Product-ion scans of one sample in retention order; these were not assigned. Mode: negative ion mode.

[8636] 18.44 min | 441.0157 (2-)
# mass  I
51.9471  621
61.0069  1094
78.4900  705
80.0777  638
111.0263  609
119.2519  718
119.7233  698
125.0746  781
128.8177  656
163.6301  710
345.3099  711
441.0163  9999

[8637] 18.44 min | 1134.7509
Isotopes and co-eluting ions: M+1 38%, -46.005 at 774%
# mass  I
80.9214  8100
132.9266  9223
192.1623  8329
852.0638  8944
856.5362  9999

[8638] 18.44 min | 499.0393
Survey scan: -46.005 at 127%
# mass  I
52.0369  2080
59.9319  2336
156.9414  2458
215.2659  4060
453.0338  9999

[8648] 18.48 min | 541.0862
# mass  I
60.9209  2401
62.0399  1595
213.0144  6552
215.0479  2934
215.0762  8207
292.7408  1285
302.2321  1976
497.0958  9999

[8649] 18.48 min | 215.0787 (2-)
# mass  I
60.6532  3988
120.3578  2872
120.7181  2531
122.8933  9590
125.8723  9999
157.8624  5173
166.9917  5380
186.8972  7681
194.9872  9482
218.9164  5465
218.9385  3074
227.1194  2478

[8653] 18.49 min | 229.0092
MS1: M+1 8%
# mass  I
229.0091  9999

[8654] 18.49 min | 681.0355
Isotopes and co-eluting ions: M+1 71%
# mass  I
51.9535  4340
55.0709  4780
61.0036  9999
245.1995  4487
452.0331  5746
489.5087  4729
681.0376  6298

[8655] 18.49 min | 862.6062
# mass  I
61.0053  9999
122.0149  4844
213.0145  8242
262.2352  4631
310.6941  4726
344.7807  4677
534.0534  4804
703.5789  4801

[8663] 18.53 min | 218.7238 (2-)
# mass  I
60.6550  4061
63.6447  2905
68.4737  2828
69.2339  2225
84.8770  2208
132.9902  2855
170.9871  4219
180.2202  2297
190.9874  3980
198.9822  9999
199.0004  3361

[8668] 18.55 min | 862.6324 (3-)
# mass  I
435.0203  9999
1120.7977  9938

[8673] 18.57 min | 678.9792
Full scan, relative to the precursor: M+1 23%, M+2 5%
# mass  I
112.9646  1311
166.9917  9999
178.8306  1315
179.1181  1532
196.8581  1542
217.8950  3967
266.1082  1485
639.9691  1412

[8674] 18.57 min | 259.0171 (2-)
# mass  I
59.0338  124
60.6859  201
116.7481  141
119.2555  145
143.0105  1153
163.0172  158
189.0165  177
192.9890  210
198.6423  128
211.0172  173
212.9921  279
213.0140  2878
214.0186  161
217.8815  265
218.9879  159
239.0133  774
257.0038  179
259.0173  9999

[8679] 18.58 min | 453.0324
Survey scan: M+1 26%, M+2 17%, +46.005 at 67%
# mass  I
50.9165  1103
57.0789  1366
61.0052  2247
68.8994  922
100.8894  1002
143.0102  2394
213.0146  4760
249.7956  1207
302.1873  1988
453.0337  9999

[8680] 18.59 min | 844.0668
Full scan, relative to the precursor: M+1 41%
# mass  I
60.9998  4970
61.0029  9999
69.8932  4504
89.9270  4355
114.0346  4875
315.7851  4375
451.7572  4702
665.4294  5995

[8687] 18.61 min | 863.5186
# mass  I
61.0019  9999
138.1337  3564
181.1599  3132
213.0134  4190
359.0669  3204

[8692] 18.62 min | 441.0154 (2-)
# mass  I
55.3275  738
60.8841  918
70.7530  639
72.1086  597
75.1782  746
83.1800  598
85.1629  603
156.8827  606
215.2937  4521
306.3303  598
441.0172  9999

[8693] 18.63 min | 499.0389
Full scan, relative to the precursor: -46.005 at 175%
# mass  I
61.0031  2793
61.0062  3181
83.0330  2192
215.2493  3408
242.8382  2228
293.9890  2035
453.0341  9999

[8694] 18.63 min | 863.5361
# mass  I
61.0028  3965
61.0062  9999
213.0144  8923
214.0615  4086
302.2379  7724
307.8167  4352
471.7844  4379

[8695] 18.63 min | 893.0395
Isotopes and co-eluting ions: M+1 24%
# mass  I
63.8726  3239
196.7709  3073
218.9354  9999
816.1690  4428

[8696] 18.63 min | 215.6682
# mass  I
152.2909  9999

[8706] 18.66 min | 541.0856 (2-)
# mass  I
60.9191  1122
84.8656  1128
149.9563  1187
168.4227  997
169.3092  1158
213.0145  6913
215.0622  5288
215.0947  2450
215.1226  1221
220.7609  1239
248.2767  1207
259.7454  1250
302.2343  1488
497.0943  9999

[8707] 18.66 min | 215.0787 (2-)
# mass  I
60.9590  5625
73.5038  2101
83.1537  1824
112.9847  2512
116.9947  2943
122.8931  7083
125.8726  9999
157.8627  4502
166.9918  4430
186.8965  5997
194.9870  7498
201.7505  2117
209.2432  2186

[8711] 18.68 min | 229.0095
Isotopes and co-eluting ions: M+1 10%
# mass  I
229.0091  9999

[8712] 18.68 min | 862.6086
# mass  I
61.0055  9999
155.8997  4759
213.0152  5531
302.1870  9082

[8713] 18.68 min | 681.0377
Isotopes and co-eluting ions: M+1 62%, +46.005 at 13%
# mass  I
61.0046  9999
102.9696  3938
173.1219  4426
448.7434  4516
681.0376  9062

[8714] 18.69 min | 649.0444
# mass  I
61.0023  2800
91.0740  1473
367.9818  1728
649.0427  9999

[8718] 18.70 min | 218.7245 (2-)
# mass  I
60.6542  3325
64.2930  2046
103.9177  2147
104.8428  2115
123.7920  2074
132.9901  4579
140.2238  2301
170.9867  4054
190.9881  2286
195.4819  2438
198.9822  9999
199.0005  3194

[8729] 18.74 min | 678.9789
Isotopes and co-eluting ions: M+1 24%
# mass  I
61.0017  3769
72.0635  1178
72.9133  1128
73.8919  1185
81.0178  1273
166.9919  9999
211.1319  1474
227.1593  1337
292.9138  1280
314.9874  2077
363.1409  1603
373.1819  1588
374.9240  1291

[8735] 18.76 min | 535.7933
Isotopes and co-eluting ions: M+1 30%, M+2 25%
# mass  I
61.0035  9999
61.0063  8852
63.0523  6728
323.1511  8437
470.6953  6962
485.9307  8725

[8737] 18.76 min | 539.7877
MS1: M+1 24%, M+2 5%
# mass  I
118.8622  9999
130.1656  9688

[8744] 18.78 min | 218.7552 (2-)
# mass  I
61.5565  2685
76.6591  2653
138.3251  2556
178.9921  4942
198.9820  9999
199.0001  4422
237.9049  2794

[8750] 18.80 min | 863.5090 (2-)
# mass  I
60.8431  3601
74.5940  1590
104.5909  1636
213.0152  3696
215.5739  9999
360.0155  1882
384.9641  1651
622.7895  2030

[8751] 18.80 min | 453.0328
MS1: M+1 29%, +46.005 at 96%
# mass  I
61.0054  2475
128.9767  1070
129.9823  931
143.0105  2500
213.0145  5195
302.1903  2424
453.0334  9999

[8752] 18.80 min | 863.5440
# mass  I
173.0023  393
193.0072  945
213.0141  9999
214.0177  607
244.0677  243
251.8326  286
257.0047  466
302.2347  454
347.0103  1241
367.0162  1483
376.7882  266
387.0236  893
405.0167  352
407.0247  270
435.0213  2674
498.6102  306
569.0657  260
580.0507  688
682.0416  528

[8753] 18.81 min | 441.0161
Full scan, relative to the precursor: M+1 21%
# mass  I
53.9265  497
87.0653  520
184.9189  544
441.0161  9999

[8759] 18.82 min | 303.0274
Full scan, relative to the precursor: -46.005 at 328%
# mass  I
144.0962  1352
146.9889  1291
216.9895  1699
217.1324  6191
217.1555  2196
257.0207  9999
262.9932  1612
282.9902  1463

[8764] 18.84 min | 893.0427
# mass  I
84.8975  1532
98.1112  1411
107.9321  1416
215.0873  9999
251.2075  1693
302.1928  2015
384.2942  1503
425.9008  1465

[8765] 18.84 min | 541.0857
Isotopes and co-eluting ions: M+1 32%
# mass  I
60.9594  2903
76.9596  1229
120.9779  1260
121.9087  1120
185.8813  1135
213.0139  6371
214.9302  9999
290.9648  1308
296.3277  1252
302.1923  2568
497.0958  7040

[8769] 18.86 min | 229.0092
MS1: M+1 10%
# mass  I
229.0091  9999

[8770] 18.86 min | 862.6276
# mass  I
61.0015  9999
73.9067  5071
88.0119  5121
122.9633  5056
258.2332  5240
381.9053  6533
535.8501  5757

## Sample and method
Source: Mus musculus
Acquired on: Thermo Q Exactive HF-X Orbitrap
Preparation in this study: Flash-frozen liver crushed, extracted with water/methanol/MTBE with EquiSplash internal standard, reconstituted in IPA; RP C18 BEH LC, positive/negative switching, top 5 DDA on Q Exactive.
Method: reversed phase C18 lipidomics, positive/negative switching
Material: liver
Strain: C57BL/6J
Extract: water/methanol/MTBE liquid-liquid partition
Genotype: wild type
Data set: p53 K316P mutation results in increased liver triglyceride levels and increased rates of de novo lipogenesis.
